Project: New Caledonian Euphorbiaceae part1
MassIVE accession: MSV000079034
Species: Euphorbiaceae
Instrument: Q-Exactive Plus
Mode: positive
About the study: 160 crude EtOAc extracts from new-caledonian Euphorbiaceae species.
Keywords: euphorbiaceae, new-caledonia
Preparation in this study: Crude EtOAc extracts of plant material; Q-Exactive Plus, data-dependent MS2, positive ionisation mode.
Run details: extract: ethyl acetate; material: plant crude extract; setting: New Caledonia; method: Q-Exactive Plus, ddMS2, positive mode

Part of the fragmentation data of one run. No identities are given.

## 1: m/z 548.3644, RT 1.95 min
big peaks: 89.0601. mid-size peaks: 133.0859. small peaks: 87.0443 / 392.8104.

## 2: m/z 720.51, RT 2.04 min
big peaks: 720.5071. small peaks: 380.2551 / 475.3264 / 476.3301 / 493.3386 / 494.3387 / 588.4134 / 606.4232.

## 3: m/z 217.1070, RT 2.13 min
big peaks: 111.0443 / 155.0701 / 173.0807. mid-size peaks: 83.0496 / 101.0600 / 217.1069. small peaks: 55.0549 / 83.0860 / 85.0652 / 87.0444 / 89.0237 / 89.0601 / 112.0475 / 113.0600 / 127.0755 / 129.0546 / 156.0736 / 157.0110 / 174.0843 / 199.0963.

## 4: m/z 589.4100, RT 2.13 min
big peaks: 589.4125. small peaks: 63.6937.

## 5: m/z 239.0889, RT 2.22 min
big peaks: 239.0887. mid-size peaks: 64.9796 / 89.0604. small peaks: 55.9350 / 60.0699 / 136.0718 / 158.1535 / 224.0255.

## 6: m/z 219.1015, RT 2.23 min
big peaks: 174.0675 / 189.0908 / 219.1015. mid-size peaks: 129.0698 / 131.0854 / 134.9559 / 141.0696 / 150.9506 / 157.0647 / 159.0798 / 169.0647 / 175.0744 / 192.9618 / 201.0906. small peaks: 152.9665 / 158.0730 / 159.0068 / 168.9619 / 186.0681 / 188.0694 / 190.0950 / 191.1060.

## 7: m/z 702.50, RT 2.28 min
big peaks: 701.4932 / 702.4962.

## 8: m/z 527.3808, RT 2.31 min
big peaks: 114.0915. mid-size peaks: 228.1593 / 341.2431. small peaks: 96.0810 / 113.1077 / 115.0755 / 115.0948 / 132.1021 / 169.1331 / 209.1648 / 226.1912 / 227.1753 / 229.1630 / 245.1859 / 322.2486 / 340.2588 / 358.2696 / 453.3441 / 454.3279.

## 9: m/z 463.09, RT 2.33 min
big peaks: 331.0448. mid-size peaks: 114.0916 / 299.0185 / 316.0211 / 332.0482. small peaks: 300.0225.

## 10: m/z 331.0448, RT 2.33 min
big peaks: 299.0186 / 316.0213 / 331.0448. mid-size peaks: 271.0237 / 300.0226. small peaks: 114.0916 / 315.0132 / 317.0249.

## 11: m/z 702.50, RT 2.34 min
big peaks: 702.4965. small peaks: 63.7437.

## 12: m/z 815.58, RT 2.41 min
big peaks: 815.5822. small peaks: 64.0251 / 64.0288 / 113.9142 / 464.6752 / 562.1415 / 722.2383.

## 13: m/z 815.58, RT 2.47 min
big peaks: 815.5804. small peaks: 90.1074 / 172.8330 / 597.9467 / 764.7984 / 791.4207.

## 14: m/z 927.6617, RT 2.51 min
big peaks: 927.6613. small peaks: 64.3906.

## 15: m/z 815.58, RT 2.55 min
big peaks: 815.5798. small peaks: 229.7469 / 248.7467 / 528.6913 / 555.0703.

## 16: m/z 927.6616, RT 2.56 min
big peaks: 927.6609.

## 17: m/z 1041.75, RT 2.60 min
big peaks: 1040.7449 / 1041.7476. small peaks: 1040.2881.

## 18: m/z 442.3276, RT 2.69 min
big peaks: 114.0914. mid-size peaks: 228.1590 / 245.1854 / 341.2422. small peaks: 64.0125 / 96.0811 / 113.1076 / 115.0756 / 115.0948 / 132.1015 / 197.1650 / 209.1644 / 226.1915 / 227.1749 / 229.1624 / 322.2488 / 340.2596 / 358.2693.

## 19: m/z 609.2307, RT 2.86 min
big peaks: 412.1487. mid-size peaks: 394.1359 / 397.1252 / 413.1537 / 609.2256. small peaks: 60.9487 / 76.9127 / 81.0304 / 92.0998 / 114.0912 / 222.9765 / 382.1362 / 488.6752 / 545.4427 / 577.8810 / 584.9719.

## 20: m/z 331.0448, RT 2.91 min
big peaks: 299.0180 / 316.0206 / 331.0441. mid-size peaks: 271.0227 / 300.0221. small peaks: 315.0128 / 317.0230.

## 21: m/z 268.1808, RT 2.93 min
big peaks: 74.0969 / 195.0914. mid-size peaks: 175.1227 / 268.1802. small peaks: 75.1001 / 196.0945.

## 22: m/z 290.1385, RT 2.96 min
big peaks: 218.0808 / 272.1277. mid-size peaks: 273.1308 / 290.1392. small peaks: 164.0700 / 206.0805 / 219.0858 / 254.1170.

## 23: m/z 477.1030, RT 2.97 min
big peaks: 345.0598. mid-size peaks: 313.0334 / 314.0408 / 330.0364 / 346.0643. small peaks: 114.0915.

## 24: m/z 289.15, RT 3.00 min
big peaks: 195.0913. mid-size peaks: 94.0653 / 196.0948 / 289.1522. small peaks: 92.0496.

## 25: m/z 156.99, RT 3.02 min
big peaks: 106.9921 / 115.9641 / 125.0024. mid-size peaks: 74.9380 / 78.9974 / 97.0078 / 133.9744. small peaks: 53.9397 / 72.9376 / 92.9483 / 110.0715 / 113.9637 / 114.9662 / 126.9553 / 133.9500 / 144.9655 / 148.0181 / 151.9605.

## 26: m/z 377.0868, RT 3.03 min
big peaks: 347.0388 / 362.0623 / 377.0866. mid-size peaks: 319.0458 / 329.0287 / 344.0515 / 348.0424 / 361.0548 / 363.0647. small peaks: 114.0913 / 313.0341 / 327.0487 / 345.0571.

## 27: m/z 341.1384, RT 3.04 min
big peaks: 114.0914 / 137.0593 / 291.1009. mid-size peaks: 64.8891 / 175.0752 / 187.0749 / 189.0902 / 211.0749 / 231.0795 / 239.0698 / 263.1063 / 270.0872 / 271.0951 / 283.0957 / 292.1057. small peaks: 133.0283 / 217.0863 / 276.0771 / 279.0998 / 296.1044 / 308.1041 / 323.1273.

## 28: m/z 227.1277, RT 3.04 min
big peaks: 63.9802 / 75.0771 / 93.0702 / 96.0808 / 107.0856 / 135.1164 / 163.1113 / 163.9379 / 203.9367 / 208.9459.

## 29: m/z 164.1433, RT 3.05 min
big peaks: 113.9636 / 164.1429. mid-size peaks: 72.9375 / 131.9740. small peaks: 55.9350 / 84.9600 / 90.9479 / 93.0702 / 95.0857 / 100.0245 / 105.0700 / 105.9346 / 107.0854 / 119.0855 / 120.1017 / 123.0439 / 123.9546 / 135.9454 / 140.9720 / 145.1009 / 147.0438 / 147.1169.

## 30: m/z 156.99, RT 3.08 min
big peaks: 106.9920 / 115.9640 / 125.0023. mid-size peaks: 74.9379 / 78.9974 / 97.0077 / 133.9743. small peaks: 53.9397 / 72.9375 / 92.9483 / 110.0715 / 113.9635 / 114.9662 / 126.9552 / 131.9739 / 133.9499 / 144.9657 / 151.9602.

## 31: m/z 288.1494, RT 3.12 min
big peaks: 195.0913 / 288.1491. small peaks: 56.9483 / 94.0653 / 95.0854 / 155.1524 / 196.0951.

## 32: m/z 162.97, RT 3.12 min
big peaks: 84.9600 / 113.9637. mid-size peaks: 55.9349 / 72.9374 / 90.9478 / 102.9704 / 121.9574 / 131.9742 / 139.9817. small peaks: 93.0699 / 107.0856 / 118.9424 / 121.1015 / 131.0491 / 134.9786 / 140.9721 / 162.9735.

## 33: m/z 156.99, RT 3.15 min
big peaks: 106.9920 / 115.9640 / 125.0024. mid-size peaks: 74.9380 / 78.9974 / 97.0078 / 133.9744. small peaks: 53.9397 / 72.9376 / 88.9525 / 92.9483 / 110.0713 / 113.9637 / 114.9661 / 126.9553 / 133.9498 / 144.9653 / 151.9606.

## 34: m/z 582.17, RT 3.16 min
big peaks: 147.0438. mid-size peaks: 148.0472 / 195.0287. small peaks: 81.0338 / 119.0490 / 153.0181 / 171.0286 / 273.0750 / 475.3242.

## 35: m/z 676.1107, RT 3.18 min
big peaks: 147.0439 / 345.0059. mid-size peaks: 363.0157 / 473.0322. small peaks: 119.0488 / 128.9091 / 148.0475 / 184.0729 / 326.9951 / 343.9967 / 362.0086 / 387.0148 / 398.0095 / 399.0136 / 474.0303.

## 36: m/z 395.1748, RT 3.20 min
big peaks: 98.0966 / 311.1167. mid-size peaks: 182.1537. small peaks: 96.0811 / 99.0999 / 312.1195 / 395.1735.

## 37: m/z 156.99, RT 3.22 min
big peaks: 106.9921 / 115.9641 / 125.0024. mid-size peaks: 74.9380 / 78.9974 / 97.0078 / 133.9744. small peaks: 53.9397 / 72.9376 / 73.9380 / 92.9484 / 110.0713 / 113.9639 / 114.9659 / 126.9554 / 133.9498 / 144.9652 / 151.9599.

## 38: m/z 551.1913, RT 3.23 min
big peaks: 121.0648 / 165.0543. mid-size peaks: 166.0578. small peaks: 93.0701 / 122.0680 / 151.0387 / 153.0544 / 279.0637 / 297.0742 / 311.0908 / 339.0857 / 371.1127 / 445.1268 / 477.1551 / 478.1580.

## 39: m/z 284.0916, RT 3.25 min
big peaks: 269.0678 / 284.0912. mid-size peaks: 270.0712.

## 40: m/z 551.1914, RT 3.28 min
big peaks: 121.0645 / 165.0542. small peaks: 151.0381 / 153.0556 / 218.0340 / 279.0614 / 347.7626 / 384.0533.

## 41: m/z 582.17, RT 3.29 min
big peaks: 147.0438. mid-size peaks: 148.0472 / 153.0179 / 195.0287 / 273.0750. small peaks: 97.0284 / 119.0490 / 165.0181 / 171.0285 / 231.0282 / 261.0381 / 274.0780 / 285.0756.

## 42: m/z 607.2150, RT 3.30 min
big peaks: 410.1337. mid-size peaks: 395.1087 / 411.1369 / 607.2125. small peaks: 70.9990 / 185.9975 / 204.9920 / 296.8401 / 350.4250.

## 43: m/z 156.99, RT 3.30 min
big peaks: 106.9920 / 115.9641 / 125.0024. mid-size peaks: 74.9380 / 78.9974 / 97.0078 / 133.9745. small peaks: 53.9397 / 72.9376 / 92.9483 / 110.0713 / 113.9638 / 114.9660 / 116.9726 / 126.9553 / 133.9499 / 144.9658 / 151.9602.

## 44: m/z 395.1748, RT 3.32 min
big peaks: 98.0966 / 311.1165. mid-size peaks: 182.1536. small peaks: 96.0809 / 99.0997 / 312.1189.

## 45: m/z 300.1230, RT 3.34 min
big peaks: 270.0753 / 285.0987 / 300.1222. mid-size peaks: 239.0930 / 256.0960 / 267.0876 / 268.0952 / 271.0792 / 284.0910 / 286.1026. small peaks: 197.8919 / 253.8818 / 254.0814 / 266.0812 / 270.0453 / 289.0661.

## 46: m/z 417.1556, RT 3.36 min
big peaks: 167.0699 / 181.0493. mid-size peaks: 173.0593 / 191.0696 / 417.1554. small peaks: 58.9637 / 98.0967 / 131.0496 / 168.0729 / 205.0855 / 216.2681 / 339.9540.

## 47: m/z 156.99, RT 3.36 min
big peaks: 106.9920 / 115.9640 / 125.0023. mid-size peaks: 74.9379 / 78.9973 / 97.0077 / 133.9743. small peaks: 53.9397 / 72.9376 / 92.9483 / 110.0714 / 113.9637 / 114.9657 / 126.9552 / 133.9499 / 144.9657 / 151.9601.

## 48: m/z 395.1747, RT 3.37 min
big peaks: 98.0966 / 311.1165. mid-size peaks: 182.1535. small peaks: 63.9804 / 96.0808 / 99.0998 / 110.0725 / 312.1184 / 395.1735.

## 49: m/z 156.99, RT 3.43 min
big peaks: 106.9920 / 115.9640 / 125.0024. mid-size peaks: 74.9379 / 78.9974 / 97.0078 / 133.9743. small peaks: 53.9397 / 64.9158 / 72.9376 / 73.9379 / 92.9483 / 110.0715 / 113.9638 / 114.9659 / 126.9552 / 133.9498 / 144.9653.

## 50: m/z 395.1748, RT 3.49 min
big peaks: 98.0966 / 311.1166. mid-size peaks: 182.1534. small peaks: 96.0810 / 99.0998 / 140.1179 / 312.1206 / 395.1729.

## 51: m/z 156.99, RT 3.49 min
big peaks: 106.9920 / 115.9640 / 125.0024. mid-size peaks: 74.9379 / 78.9973 / 97.0078 / 133.9743. small peaks: 53.9397 / 64.9174 / 72.9375 / 92.9483 / 110.0711 / 113.9636 / 114.9659 / 126.9553 / 133.9501 / 144.9658.

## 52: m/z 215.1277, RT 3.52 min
big peaks: 69.0704 / 101.0598 / 111.0441 / 129.0543. mid-size peaks: 55.0548 / 83.0496 / 215.1266. small peaks: 88.0759 / 95.9035 / 112.0475 / 192.9769.

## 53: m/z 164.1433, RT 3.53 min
big peaks: 113.9636 / 164.1429. mid-size peaks: 72.9375 / 131.9740. small peaks: 55.9350 / 71.9295 / 84.9598 / 90.9481 / 100.0245 / 105.9346 / 107.0856 / 120.1020 / 121.1007 / 123.0801 / 123.9545 / 140.9723.

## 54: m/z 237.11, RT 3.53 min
big peaks: 55.9350 / 183.9117 / 201.9224 / 213.9222. mid-size peaks: 169.9323 / 203.9375 / 219.1739 / 219.9333 / 237.1087. small peaks: 61.0111 / 90.9480 / 107.0850 / 123.8951 / 157.8983 / 185.9279 / 186.9346 / 202.9213 / 214.9226 / 218.1883 / 231.9311.

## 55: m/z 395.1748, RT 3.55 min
big peaks: 98.0966 / 311.1165. mid-size peaks: 182.1538. small peaks: 312.1182.

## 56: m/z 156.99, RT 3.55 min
big peaks: 106.9921 / 115.9641 / 125.0024. mid-size peaks: 74.9380 / 78.9974 / 92.9484 / 97.0078 / 133.9744. small peaks: 53.9397 / 72.9376 / 110.0714 / 113.9637 / 114.9670 / 126.9553 / 133.9501 / 144.9656 / 151.9600.

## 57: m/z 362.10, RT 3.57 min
big peaks: 303.0491 / 328.0571 / 329.0609 / 331.0441 / 345.0597 / 346.0665. mid-size peaks: 297.0387 / 300.0619 / 304.0520 / 332.0474 / 347.0705. small peaks: 269.0427 / 296.0314 / 298.0421 / 301.0661 / 311.0549 / 313.0317 / 315.0481 / 327.0506 / 330.0657 / 333.0495 / 348.0718.

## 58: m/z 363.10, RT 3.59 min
big peaks: 329.0606 / 332.0479 / 346.0638 / 347.0698 / 363.0973. mid-size peaks: 298.0419 / 304.0527 / 305.0549 / 330.0642 / 333.0509 / 348.0732. small peaks: 286.0430 / 297.0382 / 299.0440 / 301.0661 / 303.0486 / 312.0579 / 314.0378 / 328.0572 / 331.0418 / 345.0597.

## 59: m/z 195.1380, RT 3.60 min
big peaks: 67.0548 / 81.0703 / 93.0702 / 95.0858 / 133.1010 / 135.1165. mid-size peaks: 55.9351 / 69.0704 / 79.0547 / 81.0337 / 90.9480 / 91.0545 / 97.0650 / 107.0858 / 117.0700 / 118.9250 / 131.0854 / 136.9356 / 149.1323 / 159.1165 / 177.1271 / 195.1374.

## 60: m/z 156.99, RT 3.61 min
big peaks: 106.9921 / 115.9641 / 125.0024. mid-size peaks: 74.9380 / 78.9974 / 97.0078 / 133.9744. small peaks: 53.9397 / 72.9376 / 92.9483 / 110.0713 / 113.9636 / 114.9653 / 126.9553 / 133.9502 / 144.9656.

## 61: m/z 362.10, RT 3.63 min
big peaks: 331.0443 / 346.0674. mid-size peaks: 332.0477 / 345.0599 / 347.0710. small peaks: 153.0177 / 176.0466 / 272.0668 / 285.0387 / 286.0455 / 300.0253 / 300.0622 / 301.0316 / 301.0679 / 303.0492 / 313.0337 / 315.0491 / 317.0652 / 328.0568 / 329.0635 / 333.0504 / 348.0735.

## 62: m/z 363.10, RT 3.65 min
big peaks: 332.0477 / 347.0710. mid-size peaks: 331.0429 / 333.0493 / 346.0644 / 348.0733 / 363.0967. small peaks: 273.0709 / 286.0435 / 301.0292 / 301.0658 / 302.0370 / 302.0720 / 304.0519 / 314.0367 / 315.0434 / 316.0518 / 318.0696 / 329.0601 / 330.0652.

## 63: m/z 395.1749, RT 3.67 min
big peaks: 98.0966 / 311.1163. mid-size peaks: 182.1537. small peaks: 57.0704 / 96.0811 / 99.1000 / 312.1189.
